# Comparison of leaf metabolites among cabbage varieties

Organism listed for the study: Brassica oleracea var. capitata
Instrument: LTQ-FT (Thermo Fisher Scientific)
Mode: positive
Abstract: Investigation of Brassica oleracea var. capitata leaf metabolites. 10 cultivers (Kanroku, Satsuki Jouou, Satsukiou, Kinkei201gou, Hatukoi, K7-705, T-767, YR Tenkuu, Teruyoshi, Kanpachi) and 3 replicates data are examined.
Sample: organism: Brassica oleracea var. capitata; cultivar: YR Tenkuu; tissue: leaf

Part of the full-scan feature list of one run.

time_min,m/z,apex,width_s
31.15,224.185,1.4e4,26
31.18,610.273,2.5e4,131
31.18,657.265,1.5e4,12
31.18,540.957,1.1e4,12
31.18,540.927,7.9e3,40
31.18,1101.764,6.3e3,14
31.24,249.206,1.9e4,27
31.24,1121.730,1.6e4,30
31.24,198.185,1.1e4,25
31.28,470.356,3.8e4,80
31.28,382.029,2.0e4,14
31.31,495.114,2.0e4,98
31.31,142.097,8.1e3,10
31.34,469.348,1.2e4,52
31.34,1123.749,4.3e3,17
31.37,224.185,1.6e4,21
31.37,266.230,1.6e4,37
31.37,1101.735,7.5e3,16
31.41,818.395,8.1e3,27
31.44,382.029,2.1e4,12
31.44,1141.658,9.8e3,21
31.44,223.536,7.3e3,19
31.47,610.210,1.7e4,23
31.50,379.043,1.2e4,12
31.50,360.150,9.0e3,14
31.50,267.236,5.8e3,18
31.54,470.356,3.2e4,242
31.57,811.901,9.8e3,63
31.60,381.035,3.0e4,20
31.60,315.093,1.7e4,23
31.60,612.288,1.4e4,37
31.63,382.029,1.9e4,10
31.63,249.206,1.7e4,21
31.63,224.185,1.7e4,17
31.63,1119.648,1.5e4,234
31.63,142.097,1.1e4,14
31.63,223.538,1.1e4,37
31.67,308.000,1.5e4,33
31.67,726.343,1.0e4,29
31.73,207.159,5.3e3,14
31.76,381.035,3.1e4,10
31.83,726.377,7.3e3,25
31.86,1104.704,1.5e4,56
31.89,1118.764,8.1e3,39
31.89,195.088,7.7e3,27
31.92,223.542,9.6e3,14
31.92,376.020,8.7e3,27
31.96,1495.768,1.6e4,137
31.96,811.439,9.7e3,54
31.96,469.339,9.7e3,207
31.99,843.453,1.3e4,23
31.99,378.017,1.2e4,31
31.99,811.877,8.7e3,80
31.99,609.234,8.5e3,158
31.99,540.623,5.2e3,22
32.02,381.026,5.9e3,37
32.09,551.351,3.0e4,25
32.09,143.118,6.6e3,26
32.09,1120.649,5.1e3,16
32.12,495.114,2.0e4,27
32.12,308.000,1.7e4,27
32.15,727.330,9.0e3,16
32.18,249.206,1.6e4,23
32.25,381.035,3.4e4,47
32.25,579.269,8.9e3,24
32.28,309.997,1.6e4,62
32.28,1133.739,1.2e4,53
32.28,469.347,9.6e3,45
32.28,612.290,9.4e3,22
32.28,199.029,8.6e3,14
32.35,382.029,2.9e4,29
32.35,249.206,2.1e4,33
32.38,541.614,1.2e4,31
32.38,470.343,5.9e3,21
32.41,726.388,6.1e3,24
32.45,224.185,1.7e4,20
32.45,315.093,1.3e4,16
32.48,1118.763,8.6e3,59
32.54,267.236,1.2e4,21
32.58,540.927,9.9e3,80
32.58,1119.803,6.4e3,12
32.58,540.622,6.1e3,15
32.61,382.029,2.1e4,8
32.61,380.036,1.6e4,16
32.61,198.185,9.1e3,37
32.64,224.185,1.7e4,52
32.64,493.117,1.6e4,41
32.67,381.035,3.2e4,27
32.67,551.852,2.4e4,170
32.67,1146.753,1.1e4,55
32.74,1102.622,1.2e4,125
32.74,198.184,9.3e3,14
32.77,241.074,1.3e4,76
32.77,818.395,8.8e3,29
32.80,551.351,3.1e4,18
32.80,539.629,1.3e4,14
32.84,811.376,2.3e4,181
32.84,540.604,1.4e4,49
32.84,1119.766,1.0e4,49
32.87,1141.656,1.1e4,56
